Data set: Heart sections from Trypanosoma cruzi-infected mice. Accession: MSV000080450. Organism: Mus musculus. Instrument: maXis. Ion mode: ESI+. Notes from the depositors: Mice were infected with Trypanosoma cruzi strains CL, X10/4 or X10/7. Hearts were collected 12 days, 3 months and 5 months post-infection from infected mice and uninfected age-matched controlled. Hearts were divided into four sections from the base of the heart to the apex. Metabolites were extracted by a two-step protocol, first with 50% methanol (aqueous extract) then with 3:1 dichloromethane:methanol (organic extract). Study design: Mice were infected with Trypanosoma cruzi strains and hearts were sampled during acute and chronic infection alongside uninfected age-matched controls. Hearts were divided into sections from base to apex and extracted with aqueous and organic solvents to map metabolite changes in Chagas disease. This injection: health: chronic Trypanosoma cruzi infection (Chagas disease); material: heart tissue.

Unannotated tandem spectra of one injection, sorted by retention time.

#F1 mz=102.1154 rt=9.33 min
m/z 85.5200  1000, 76.5147  556, 97.0236  189, 76.2021  182, 84.0791  148, 74.9763  126.

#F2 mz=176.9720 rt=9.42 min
m/z 90.9466  1000, 135.9440  652, 128.9529  492, 100.9413  295, 119.9496  279, 126.9597  221, 130.9362  213, 108.9582  193, 173.9853  168, 167.0181  160, 79.0550  143, 88.9909  139, 155.9531  135, 137.0263  127, 125.9605  123, 88.9512  111, 89.9383  111, 112.9102  111, 131.9760  111, 134.9593  107, 134.9801  107, 102.9725  98.

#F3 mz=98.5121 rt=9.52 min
m/z 96.0100  1000, 87.0035  648, 90.9488  256, 74.9985  174, 93.1310  142, 88.9525  81.

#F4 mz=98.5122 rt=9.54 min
m/z 96.0094  1000, 87.0040  585, 90.9464  236, 84.0016  169, 79.9453  67, 88.9537  60, 91.9463  55.

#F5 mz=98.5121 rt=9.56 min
m/z 87.0038  1000, 96.0090  566, 90.9466  471, 94.0292  130, 80.0123  121, 74.9370  92, 84.0041  78.

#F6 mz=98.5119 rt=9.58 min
m/z 87.0033  1000, 96.0076  747, 90.9469  354, 84.0028  292, 93.0065  259, 80.9744  219, 88.0004  214, 97.0054  202, 92.9444  79.

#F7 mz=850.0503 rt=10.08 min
m/z 808.0018  1000, 809.0117  159, 319.9288  108, 245.9373  100, 317.9355  97, 563.9644  92, 655.9784  88, 471.2218  85, 675.9726  79, 543.9624  68, 95.0110  64, 265.9453  59, 339.9234  53, 510.7205  53, 183.9606  49, 517.7125  49, 666.1164  49, 214.0749  48, 243.9423  48, 246.9160  48, 304.9243  47, 320.9087  47.

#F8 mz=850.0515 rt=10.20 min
m/z 807.9974  1000, 850.0410  175, 391.9385  147, 243.9391  113, 809.0037  111, 567.7197  93, 297.9311  91, 120.9901  89, 676.0036  89, 350.9735  87, 182.9612  85, 543.9559  85, 488.2596  83, 604.9637  79, 315.9391  77, 193.9546  73, 276.9116  73, 360.9250  73, 256.9652  69, 299.9522  69, 699.6765  69, 470.9355  67.

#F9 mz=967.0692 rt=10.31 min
m/z 922.0118  1000, 789.9921  388, 923.0186  311, 924.0551  154, 319.9218  145, 489.1724  136, 344.9460  130, 250.9179  124, 342.9195  124, 746.2491  124, 319.9500  115, 514.4088  104, 210.9661  101, 247.9317  101, 565.9576  101, 616.4052  98, 773.1312  98, 263.9491  95, 792.0450  95, 924.9920  95, 503.2199  92, 603.1627  92.

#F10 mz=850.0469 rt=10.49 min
m/z 807.9941  1000, 809.0027  342, 245.9352  218, 563.9677  164, 320.9161  152, 171.9949  148, 655.9731  148, 173.9962  145, 694.0105  143, 248.9114  138, 297.9190  138, 232.9238  136, 175.9855  126, 87.0375  117, 675.9731  112, 359.9386  105, 365.0060  103, 479.9565  101, 444.2841  98, 95.0091  96, 543.9601  94, 636.9586  94.

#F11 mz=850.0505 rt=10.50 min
m/z 808.0034  1000, 809.0041  233, 850.0417  230, 695.9849  189, 563.9741  171, 675.9977  171, 523.9518  161, 227.9187  156, 317.9323  138, 247.9305  128, 175.9840  113, 340.9330  110, 93.0311  107, 513.9197  102, 241.9463  100, 359.9503  100, 694.0056  100, 149.9449  95, 228.9336  95, 439.7508  92, 810.0094  92, 454.9537  90.
